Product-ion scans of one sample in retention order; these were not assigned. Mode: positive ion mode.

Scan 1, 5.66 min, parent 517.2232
142.939/1.00
144.936/0.05
397.272/0.09
515.266/0.07

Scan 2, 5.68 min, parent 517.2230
142.939/1.00
397.275/0.09
515.266/0.07

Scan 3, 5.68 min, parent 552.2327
335.187/0.15
395.227/0.64
396.233/0.20
413.240/0.87
414.242/0.25
431.249/0.35
493.196/0.76
494.200/0.20
511.205/1.00
512.211/0.28
529.216/0.80
530.220/0.25
547.225/0.16
549.307/0.28
549.345/0.24
549.377/0.34
550.312/0.17
550.379/0.16

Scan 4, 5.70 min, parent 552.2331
335.184/0.30
395.228/0.69
396.232/0.16
413.239/1.00
414.244/0.35
431.250/0.35
432.249/0.13
493.195/0.93
494.197/0.20
511.207/0.94
512.208/0.36
529.217/0.84
530.221/0.26
547.225/0.18
549.306/0.50
549.376/0.49
550.309/0.19
550.377/0.20

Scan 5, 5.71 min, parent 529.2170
109.103/0.43
125.096/0.48
135.116/0.37
149.099/0.42
163.112/0.52
167.106/0.53
171.102/0.41
227.129/0.64
233.119/0.43
377.196/0.39
411.202/0.55
413.250/0.38
429.214/0.43
493.197/0.45
526.276/0.50
526.311/0.62
527.264/0.91
527.319/1.00

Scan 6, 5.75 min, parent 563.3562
165.092/0.03
233.117/0.03
251.128/0.04
293.140/0.03
363.215/0.03
421.259/0.03
447.272/0.06
449.293/0.03
505.317/0.03
560.324/0.06
561.342/0.62
563.357/1.00

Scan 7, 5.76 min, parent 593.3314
151.075/0.07
171.102/0.12
227.128/0.17
245.140/0.10
249.147/0.08
335.185/0.13
351.178/0.07
377.198/0.14
379.213/0.18
421.222/0.08
437.252/0.07
477.249/0.13
511.209/0.09
535.290/0.07
537.301/0.07
590.338/0.12
591.319/0.89
593.333/1.00

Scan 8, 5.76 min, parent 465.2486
93.071/0.07
149.096/0.08
157.100/0.07
161.097/0.07
167.073/0.08
167.109/0.09
175.072/0.07
191.107/0.09
193.124/0.06
211.095/0.06
251.122/0.08
305.178/0.07
321.168/0.06
349.208/0.07
405.220/0.08
419.250/0.09
462.261/0.12
463.269/1.00

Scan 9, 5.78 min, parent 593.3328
125.097/0.09
167.071/0.09
227.128/0.13
245.140/0.11
335.184/0.15
351.180/0.08
377.197/0.16
379.210/0.28
421.221/0.09
435.238/0.14
437.249/0.11
451.233/0.09
477.256/0.09
479.262/0.09
535.287/0.08
590.337/0.14
591.318/0.99
593.332/1.00

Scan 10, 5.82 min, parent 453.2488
125.098/0.09
135.118/0.06
137.097/0.06
149.097/0.07
163.112/0.05
171.117/0.05
209.117/0.17
211.097/0.05
245.143/0.05
265.144/0.09
267.121/0.08
335.189/0.05
433.259/0.08
434.258/0.05
450.251/0.14
450.295/0.16
451.269/1.00
453.247/0.94

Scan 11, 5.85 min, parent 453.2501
109.101/0.08
125.096/0.08
131.086/0.07
147.117/0.06
149.099/0.05
159.117/0.05
165.091/0.06
167.072/0.06
209.117/0.09
227.130/0.07
251.126/0.06
291.161/0.05
335.188/0.06
351.218/0.09
433.258/0.11
450.257/0.14
451.268/1.00
453.247/0.72

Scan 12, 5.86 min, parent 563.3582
125.096/0.06
171.103/0.06
177.056/0.04
189.113/0.06
227.130/0.18
245.138/0.04
363.225/0.03
373.190/0.04
397.223/0.04
405.226/0.02
415.236/0.03
445.253/0.03
447.275/0.07
503.297/0.03
505.319/0.05
560.331/0.07
561.343/0.56
563.358/1.00

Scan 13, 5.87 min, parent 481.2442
95.088/0.09
121.101/0.08
123.041/0.09
125.097/0.12
139.075/0.08
151.112/0.09
155.107/0.11
167.108/0.08
193.124/0.09
245.076/0.11
267.122/0.14
295.156/0.10
437.212/0.13
461.261/0.11
478.257/0.09
478.294/0.14
479.265/1.00
481.244/0.78

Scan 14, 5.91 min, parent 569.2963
125.096/0.04
171.103/0.05
177.055/0.03
183.102/0.04
211.097/0.05
227.129/0.12
251.126/0.07
267.122/0.04
351.182/0.03
381.190/0.13
395.206/0.11
409.188/0.05
409.220/0.07
565.372/0.05
566.376/0.47
567.315/0.28
567.352/0.23
569.296/1.00

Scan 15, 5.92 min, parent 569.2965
125.096/0.09
137.062/0.06
153.091/0.11
171.104/0.07
189.113/0.07
211.099/0.09
227.132/0.13
245.138/0.10
251.127/0.15
351.179/0.06
381.193/0.15
409.187/0.07
409.218/0.09
566.298/0.08
566.376/1.00
567.317/0.47
567.359/0.44
569.298/0.97

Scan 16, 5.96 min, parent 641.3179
125.097/0.05
171.103/0.04
189.117/0.03
211.097/0.08
227.129/0.09
409.225/0.04
421.223/0.04
423.196/0.05
425.220/0.04
437.218/0.11
451.193/0.04
453.210/0.08
579.321/0.05
595.318/0.06
638.359/0.07
638.391/0.06
639.309/0.42
641.318/1.00

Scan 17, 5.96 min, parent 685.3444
109.101/0.06
125.096/0.06
171.103/0.06
177.057/0.05
211.095/0.05
227.129/0.15
239.128/0.05
245.140/0.05
271.115/0.05
437.219/0.07
497.242/0.10
525.258/0.06
623.338/0.06
665.340/0.05
682.351/0.17
682.422/0.12
683.333/0.61
685.345/1.00

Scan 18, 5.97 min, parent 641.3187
121.100/0.04
125.097/0.04
211.096/0.06
227.128/0.09
409.220/0.05
423.203/0.05
425.220/0.06
437.219/0.15
439.229/0.05
451.195/0.04
451.236/0.04
453.212/0.09
467.229/0.06
595.320/0.06
623.307/0.04
638.361/0.12
639.335/0.43
641.318/1.00

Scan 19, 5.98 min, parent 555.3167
97.102/0.07
125.098/0.15
139.077/0.05
149.096/0.05
155.108/0.05
171.104/0.05
193.124/0.05
211.096/0.06
227.129/0.12
245.139/0.08
367.215/0.09
381.228/0.06
395.206/0.13
409.225/0.05
552.327/0.10
553.299/0.27
553.334/0.19
555.315/1.00

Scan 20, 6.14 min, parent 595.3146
125.096/0.03
153.092/0.02
167.107/0.03
209.080/0.13
227.128/0.03
335.184/0.03
353.196/0.03
377.196/0.05
407.206/0.09
408.210/0.03
409.224/0.12
410.227/0.03
435.202/0.06
435.244/0.02
592.324/0.05
592.356/0.05
593.334/0.36
595.314/1.00

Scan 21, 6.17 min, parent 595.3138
123.081/0.04
125.097/0.06
189.093/0.04
193.120/0.04
209.080/0.12
227.130/0.05
249.151/0.04
351.181/0.04
377.193/0.09
407.208/0.14
409.223/0.13
413.223/0.04
435.202/0.10
477.247/0.05
592.329/0.09
592.348/0.08
593.333/0.62
595.314/1.00

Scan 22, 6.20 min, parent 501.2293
142.940/1.00
499.279/0.09

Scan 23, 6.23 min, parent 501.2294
121.101/0.06
125.096/0.04
142.940/1.00
153.092/0.04
160.952/0.06
191.108/0.05
498.188/0.08
498.316/0.05
499.191/0.06
499.265/0.13
499.290/0.12

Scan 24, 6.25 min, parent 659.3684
121.101/0.10
125.097/0.31
153.092/0.11
163.112/0.23
171.103/0.41
189.114/0.21
191.108/0.16
209.118/0.21
227.129/1.00
245.141/0.19
265.145/0.18
397.226/0.17
415.236/0.28
435.243/0.24
453.251/0.30
471.261/0.14
656.375/0.16
657.365/0.35

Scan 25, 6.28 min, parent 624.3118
477.992/0.04
540.010/0.11
622.032/1.00

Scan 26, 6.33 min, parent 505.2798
95.089/0.04
119.084/0.05
125.096/0.06
147.117/0.06
167.107/0.05
171.105/0.05
249.112/0.04
291.158/0.05
317.175/0.55
318.179/0.11
319.185/0.05
349.206/0.05
363.220/0.09
437.205/0.05
502.294/0.09
502.331/0.05
503.301/1.00
505.278/0.69

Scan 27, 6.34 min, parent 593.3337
125.097/0.11
171.104/0.14
211.096/0.11
227.130/0.28
245.141/0.13
275.127/0.10
349.198/0.14
351.212/0.10
377.198/0.10
379.208/0.10
409.222/0.36
433.261/0.08
435.237/0.09
437.208/0.11
590.309/0.12
590.347/0.22
591.346/0.82
593.337/1.00

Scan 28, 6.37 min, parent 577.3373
125.097/0.12
171.102/0.09
193.119/0.08
227.131/0.20
245.141/0.11
333.206/0.05
335.185/0.06
363.217/0.17
369.229/0.07
415.235/0.06
435.234/0.09
437.257/0.08
461.250/0.08
463.274/0.08
519.298/0.05
574.312/0.08
575.323/0.60
577.337/1.00

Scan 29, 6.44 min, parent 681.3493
125.098/0.02
171.105/0.02
191.105/0.02
211.095/0.03
227.128/0.07
249.145/0.03
267.123/0.07
335.221/0.04
365.230/0.03
367.216/0.03
437.217/0.08
493.245/0.20
494.245/0.07
635.340/0.02
678.390/0.08
679.369/0.19
679.440/0.15
681.350/1.00

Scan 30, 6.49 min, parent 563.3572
125.096/0.03
227.129/0.04
345.203/0.05
363.220/0.05
419.246/0.04
421.260/0.09
445.258/0.04
447.274/0.11
503.303/0.04
505.317/0.10
506.319/0.03
560.329/0.08
561.342/0.76
563.358/1.00

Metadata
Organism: Homo sapiens
Acquired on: maXis
Preparation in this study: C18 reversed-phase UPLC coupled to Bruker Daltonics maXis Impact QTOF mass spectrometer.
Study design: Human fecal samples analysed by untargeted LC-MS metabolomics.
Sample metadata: material: feces; method: C18 reversed-phase UPLC, Bruker maXis Impact QTOF
Project: ONR - Human- QTOF
